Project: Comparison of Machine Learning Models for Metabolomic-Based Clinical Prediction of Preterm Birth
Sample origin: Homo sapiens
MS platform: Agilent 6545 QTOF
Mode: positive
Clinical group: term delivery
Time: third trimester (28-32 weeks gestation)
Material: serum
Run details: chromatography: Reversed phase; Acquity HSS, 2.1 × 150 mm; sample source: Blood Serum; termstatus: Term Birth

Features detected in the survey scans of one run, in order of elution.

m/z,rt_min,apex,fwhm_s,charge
238.177,6.52,1.1e3,3,-
304.028,6.53,7.1e2,4,-
339.177,6.53,5.4e2,9,-
219.175,6.54,9.2e2,4,-
287.182,6.54,7.4e2,8,-
441.255,6.54,6.3e2,10,2
267.156,6.54,6.1e2,8,-
107.085,6.54,5.7e2,16,-
477.302,6.54,1.9e3,9,1
314.232,6.54,7.4e2,4,-
103.955,6.54,4.6e2,89,-
291.120,6.56,5.2e2,6,-
432.256,6.56,1.3e3,5,-
297.130,6.57,1.2e3,4,-
219.099,6.57,7.3e2,5,-
521.328,6.57,2.6e3,8,-
294.167,6.57,5.5e2,3,-
123.091,6.57,4.9e2,38,-
267.120,6.58,2.3e3,5,1
227.103,6.58,1.3e3,3,-
238.149,6.58,6.9e2,9,-
463.270,6.58,5.0e2,8,-
347.159,6.58,4.9e2,4,-
263.125,6.59,2.3e3,6,1
253.141,6.59,2.0e3,6,-
122.096,6.59,2.0e3,5,-
329.192,6.59,4.8e2,21,-
522.331,6.59,5.6e2,8,-
236.162,6.59,4.7e2,4,-
273.110,6.60,4.9e2,5,-
206.118,6.60,4.9e2,4,-
193.120,6.60,1.7e3,7,-
144.138,6.60,1.6e3,4,-
311.109,6.61,8.0e2,3,-
261.169,6.61,5.8e2,4,-
208.134,6.61,5.0e2,4,-
387.234,6.62,1.3e3,6,-
261.170,6.62,5.2e2,3,-
170.575,6.62,4.9e2,4,-
565.354,6.62,2.5e3,9,-
243.158,6.62,8.9e2,4,-
305.135,6.62,7.7e2,6,-
285.166,6.63,1.4e3,4,-
263.161,6.63,3.1e3,3,1
214.143,6.63,1.3e3,3,-
331.208,6.63,1.2e3,6,-
328.180,6.63,7.5e2,10,-
566.358,6.64,7.1e2,8,-
323.182,6.64,4.9e2,13,-
285.130,6.65,2.7e3,4,-
609.381,6.67,2.5e3,9,1
369.143,6.67,4.8e2,2,-
401.167,6.67,2.0e3,3,1
109.101,6.67,1.4e3,4,-
289.096,6.67,8.5e2,4,-
131.001,6.68,5.8e2,4,-
142.562,6.68,1.8e3,3,-
227.126,6.68,1.3e3,4,-
188.000,6.68,4.6e2,2,-
654.410,6.69,5.6e2,8,-
183.101,6.69,2.3e3,14,-
299.145,6.69,5.7e2,5,-
653.406,6.70,2.0e3,8,-
170.154,6.70,8.9e2,3,-
271.115,6.72,1.9e3,5,-
375.234,6.72,1.2e3,6,-
360.712,6.73,4.9e2,8,-
697.433,6.74,1.2e3,8,1
208.133,6.74,9.9e2,4,-
90.008,6.75,1.1e3,88,-
301.162,6.75,5.1e2,6,-
253.177,6.75,5.1e2,5,-
238.142,6.75,4.7e2,3,-
360.211,6.75,1.2e3,8,-
269.172,6.76,5.8e2,9,-
382.224,6.76,1.6e3,9,2
297.130,6.76,7.6e2,5,-
261.109,6.77,2.4e3,4,-
177.089,6.77,6.8e2,4,-
257.172,6.77,6.7e2,5,-
419.260,6.78,7.7e2,6,-
334.237,6.79,2.3e3,3,1
132.004,6.79,1.1e3,91,-
741.459,6.79,6.7e2,8,-
123.091,6.79,5.7e2,5,-
238.147,6.79,4.5e2,2,-
404.237,6.79,1.5e3,9,-
123.081,6.79,1.3e3,18,-
251.125,6.79,1.3e3,8,-
193.120,6.79,1.3e3,5,-
226.974,6.79,7.8e2,4,-
356.218,6.79,4.8e2,2,-
112.059,6.80,6.3e2,3,-
131.541,6.80,5.3e2,5,-
241.151,6.80,5.0e2,5,-
205.083,6.80,6.7e2,18,-
426.752,6.80,5.5e2,9,-
126.549,6.82,1.2e3,3,-
217.081,6.82,1.1e3,3,-
267.120,6.82,1.0e3,5,-
231.099,6.82,1.0e3,3,-
155.107,6.82,5.5e2,4,-
404.739,6.82,5.4e2,10,-
345.187,6.82,4.8e2,4,-
210.146,6.83,1.9e3,4,-
426.250,6.83,1.4e3,9,-
195.099,6.83,5.2e2,4,-
188.164,6.83,7.9e2,4,-
213.112,6.83,5.5e2,6,-
234.111,6.83,4.8e2,3,-
339.177,6.84,4.6e2,8,-
448.264,6.85,1.1e3,9,-
264.163,6.85,5.0e2,3,-
219.175,6.85,9.4e2,4,-
463.286,6.85,4.9e2,13,-
448.765,6.86,5.7e2,7,-
470.778,6.87,4.6e2,8,-
205.119,6.88,2.8e3,4,1
369.141,6.88,8.2e2,4,-
389.213,6.88,7.1e2,7,-
315.177,6.89,2.2e3,4,1
470.277,6.89,9.7e2,8,-
264.157,6.90,8.9e2,4,-
323.181,6.90,6.0e2,5,-
255.164,6.90,4.5e2,6,-
259.054,6.90,8.0e2,4,-
230.175,6.91,1.9e3,6,1
492.289,6.91,7.3e2,7,2
219.097,6.91,5.3e2,4,-
223.130,6.91,5.0e2,9,-
202.120,6.91,4.8e2,3,-
301.198,6.91,2.4e3,6,1
271.151,6.91,1.7e3,5,-
146.565,6.91,5.6e2,6,-
447.271,6.91,5.2e2,3,-
319.117,6.91,4.6e2,2,-
222.102,6.92,7.4e2,3,-
142.056,6.92,6.8e2,3,-
132.549,6.92,6.5e2,4,-
355.172,6.92,4.9e2,4,-
185.117,6.93,2.9e3,4,-
241.075,6.93,2.1e3,3,-
203.128,6.93,1.2e3,3,-
125.096,6.93,8.3e2,4,-
449.211,6.93,7.8e2,2,-
137.096,6.93,5.2e2,10,-
514.302,6.93,5.0e2,8,-
244.190,6.93,2.3e3,3,-
289.141,6.93,6.7e2,6,-
157.122,6.93,6.7e2,3,-
298.073,6.93,6.0e2,4,-
226.180,6.94,2.5e3,4,-
212.019,6.94,9.1e2,4,-
223.094,6.95,5.4e2,5,-
339.140,6.95,5.3e2,8,-
158.154,6.96,1.1e3,4,-
423.198,6.96,7.3e2,4,-
279.039,6.96,1.9e3,3,-
433.240,6.96,5.4e2,8,-
323.145,6.97,7.3e2,10,-
355.208,6.97,6.0e2,3,-
89.008,6.97,5.4e2,74,-
193.120,6.97,9.2e2,4,-
256.130,6.97,4.9e2,3,-
247.130,6.97,4.7e2,17,-
313.161,6.98,8.6e2,4,-
265.104,7.00,8.1e2,4,-
259.130,7.01,4.9e2,7,-
169.086,7.02,1.4e3,10,-
209.151,7.02,8.1e2,5,-
207.099,7.02,5.1e2,4,-
123.116,7.02,4.8e2,8,-
86.517,7.02,4.6e2,11,-
253.141,7.03,1.4e3,5,-
121.101,7.03,5.5e2,15,-
265.141,7.04,1.2e3,12,-
186.149,7.04,5.8e2,4,-
236.162,7.05,9.8e2,9,-
284.185,7.05,5.3e2,4,-
233.115,7.05,2.9e3,4,1
261.110,7.05,2.1e3,4,1
283.151,7.05,1.1e3,5,-
251.162,7.05,9.6e2,25,-
269.172,7.05,5.3e2,6,-
337.197,7.05,5.3e2,5,-
249.146,7.06,1.5e3,11,-
313.197,7.06,8.9e2,4,-
292.152,7.07,8.3e2,3,-
142.976,7.07,6.2e2,65,-
292.190,7.07,4.7e2,3,-
491.316,7.08,7.1e2,10,-
579.370,7.09,1.3e3,10,1
535.344,7.09,1.1e3,10,1
253.104,7.09,2.0e3,4,-
291.120,7.09,1.5e3,4,-
221.115,7.09,4.6e2,7,-
623.396,7.10,1.6e3,9,-
251.125,7.10,2.1e3,4,1
258.175,7.10,4.6e2,3,-
191.164,7.11,5.1e2,3,-
285.203,7.11,6.5e2,3,-
219.099,7.12,5.1e2,4,-
253.177,7.12,1.7e3,3,-
171.138,7.12,5.9e2,3,-
367.720,7.12,5.0e2,7,-
667.422,7.13,1.5e3,10,1
711.448,7.13,1.1e3,10,1
279.120,7.13,7.4e2,11,-
153.127,7.13,6.0e2,3,-
220.170,7.13,4.7e2,3,-
269.136,7.13,8.8e2,5,-
490.297,7.14,1.4e3,6,-
341.193,7.15,2.2e3,6,1
70.012,7.15,9.9e2,87,-
88.509,7.15,7.4e2,78,-
163.075,7.15,2.5e3,4,1
389.233,7.15,1.8e3,8,2
367.218,7.15,1.2e3,10,-
145.065,7.16,9.2e2,3,-
142.041,7.16,9.1e2,3,-
755.475,7.16,6.6e2,8,-
117.070,7.16,5.6e2,3,-
185.057,7.16,4.5e2,1,-
205.120,7.16,3.4e3,4,1
411.245,7.16,1.7e3,10,-
255.156,7.16,4.9e2,8,-
455.271,7.17,1.5e3,9,-
382.144,7.17,6.4e2,5,-
247.130,7.17,4.8e2,7,-
411.747,7.18,7.0e2,9,-
593.326,7.18,3.3e3,2,1
313.133,7.18,3.1e3,4,1
157.070,7.18,3.0e3,4,2
158.154,7.18,2.3e3,4,-
294.159,7.18,1.7e3,3,2
329.103,7.18,1.6e3,3,-
433.259,7.18,1.6e3,9,2
227.059,7.18,1.4e3,3,-
185.569,7.18,1.4e3,4,-
359.137,7.18,1.3e3,4,-
587.309,7.18,1.1e3,3,-
328.096,7.18,1.0e3,3,-
171.101,7.18,8.9e2,3,-
125.096,7.18,6.8e2,4,-
263.161,7.19,1.5e3,7,-
239.164,7.19,1.1e3,4,-
301.198,7.20,9.7e2,12,-
373.219,7.20,1.8e3,5,-
477.285,7.20,1.3e3,9,-
321.166,7.21,9.1e2,6,-
311.145,7.21,8.0e2,8,-
455.773,7.21,7.7e2,8,-
626.352,7.22,6.0e2,4,-
181.085,7.22,4.9e2,3,-
380.279,7.22,4.8e2,2,-
285.167,7.22,8.3e2,7,-
353.193,7.22,5.4e2,6,-
499.799,7.22,5.0e2,9,-
466.314,7.22,4.6e2,4,-
488.299,7.23,6.1e2,3,-
521.311,7.23,8.1e2,9,2
477.786,7.23,5.7e2,11,-
565.337,7.23,4.5e2,7,-
261.145,7.24,1.4e3,3,-
499.297,7.24,1.0e3,10,-
266.145,7.25,1.2e3,4,-
217.119,7.25,6.1e2,5,-
235.632,7.25,6.1e2,4,-
263.124,7.25,2.0e3,5,1
543.324,7.25,6.6e2,8,2
219.159,7.26,2.5e3,3,-
170.083,7.26,1.2e3,4,-
353.713,7.26,1.1e3,3,2
347.208,7.26,1.0e3,2,2
57.069,7.26,7.8e2,4,-
255.114,7.26,7.7e2,4,-
246.118,7.26,7.4e2,3,-
175.080,7.26,5.4e2,4,-
241.140,7.26,2.5e3,5,-
188.000,7.26,2.2e3,4,-
131.001,7.26,2.1e3,4,-
291.156,7.26,1.2e3,9,-
313.097,7.26,1.1e3,4,-
167.143,7.26,1.1e3,4,-
494.283,7.26,8.3e2,3,-
150.072,7.26,8.2e2,4,-
462.788,7.26,6.7e2,2,-
127.112,7.27,1.8e3,5,-
327.140,7.27,1.3e3,6,-
320.101,7.27,1.0e3,4,-
265.147,7.27,9.0e2,4,-
172.028,7.27,8.7e2,4,-
345.223,7.27,1.3e3,11,-
109.101,7.27,6.2e2,5,-
319.082,7.28,4.7e2,3,-
209.114,7.28,3.2e3,4,1
309.166,7.28,1.5e3,12,-
445.276,7.29,1.3e3,7,1
396.212,7.29,5.9e2,3,-
335.182,7.29,4.7e2,22,-
186.956,7.29,4.5e2,48,-
325.162,7.30,6.0e2,18,-
219.174,7.31,1.0e3,3,-
440.247,7.31,4.9e2,8,-
418.235,7.31,4.7e2,9,-
389.250,7.31,2.4e3,9,-
433.274,7.31,1.6e3,10,1
96.960,7.31,5.2e2,29,-
266.177,7.32,6.4e2,12,-
267.156,7.33,9.3e2,12,-
255.156,7.34,9.4e2,5,-
123.080,7.34,7.2e2,4,-
156.578,7.34,5.0e2,4,-
167.143,7.34,1.2e3,4,-
185.154,7.34,9.2e2,4,-
337.198,7.34,5.4e2,7,-
132.567,7.34,5.0e2,4,-
279.193,7.34,4.8e2,16,-
239.127,7.35,1.6e3,4,-
351.177,7.35,1.3e3,5,-
81.520,7.36,2.5e3,89,-
249.109,7.36,2.1e3,4,-
123.116,7.36,6.4e2,4,-
277.139,7.36,1.4e3,5,-
271.050,7.36,1.4e3,3,-
265.141,7.36,9.0e2,7,-
153.554,7.36,5.9e2,3,-
159.555,7.36,5.9e2,4,-
323.080,7.36,5.6e2,3,-
275.125,7.36,5.2e2,9,-
245.051,7.36,4.6e2,2,-
226.052,7.37,2.4e3,3,1
210.080,7.37,1.6e3,3,-
163.075,7.37,1.5e3,4,-
216.097,7.37,1.1e3,3,-
247.093,7.37,1.0e3,4,-
267.079,7.37,8.9e2,4,-
215.059,7.37,8.8e2,3,-
169.053,7.37,8.5e2,3,-
90.976,7.37,8.0e2,3,-
220.935,7.37,5.6e2,2,-
390.251,7.37,5.3e2,9,-
256.086,7.37,5.3e2,3,-
355.143,7.37,2.5e3,2,1
125.986,7.37,2.3e3,73,-
84.959,7.37,2.1e3,73,-
243.055,7.37,1.9e3,4,-
187.064,7.37,6.2e2,3,-
259.129,7.37,5.8e2,4,-
299.150,7.37,5.8e2,2,-
199.181,7.37,5.2e2,4,-
101.949,7.38,7.2e2,7,-
340.179,7.38,5.0e2,2,-
69.994,7.38,4.5e2,8,-
311.182,7.38,8.7e2,10,-
296.255,7.38,8.5e2,4,-
565.352,7.38,4.8e2,7,-
205.143,7.39,9.4e2,3,-
158.154,7.39,7.7e2,4,-
87.044,7.39,6.4e2,4,-
387.204,7.40,6.8e2,2,-
218.115,7.40,5.5e2,3,-
402.169,7.41,9.6e2,2,-
403.174,7.41,4.6e2,2,-
309.128,7.41,2.8e3,6,-
307.098,7.41,1.3e3,4,-
112.991,7.41,7.0e2,7,-
367.172,7.41,6.0e2,12,-
151.567,7.41,5.9e2,7,-
605.355,7.42,5.2e2,3,-
237.109,7.42,5.0e2,7,-
371.098,7.42,2.0e3,4,1
247.620,7.42,7.9e2,4,-
357.192,7.42,4.5e2,4,-
365.124,7.43,2.5e3,4,1
275.116,7.43,2.5e3,3,-
461.268,7.43,2.1e3,3,-
230.144,7.43,1.7e3,4,2
325.093,7.43,1.2e3,4,-
248.117,7.43,9.9e2,4,-
245.620,7.43,8.7e2,3,-
374.167,7.43,8.1e2,4,2
373.664,7.43,7.5e2,4,1
183.069,7.43,6.5e2,4,-
301.284,7.43,5.8e2,4,-
488.226,7.43,4.6e2,3,-
293.083,7.43,4.5e2,7,-
511.233,7.43,3.4e3,3,1
355.194,7.43,3.0e3,3,2
459.292,7.43,2.5e3,4,1
339.219,7.43,2.1e3,3,2
109.101,7.43,1.5e3,5,-
107.967,7.43,1.2e3,5,-
356.195,7.43,9.6e2,3,-
131.929,7.43,8.3e2,8,-
364.117,7.43,7.8e2,6,-
456.283,7.43,5.4e2,3,-
223.049,7.43,5.0e2,3,-
589.249,7.43,5.0e2,3,-
191.996,7.43,4.6e2,5,-
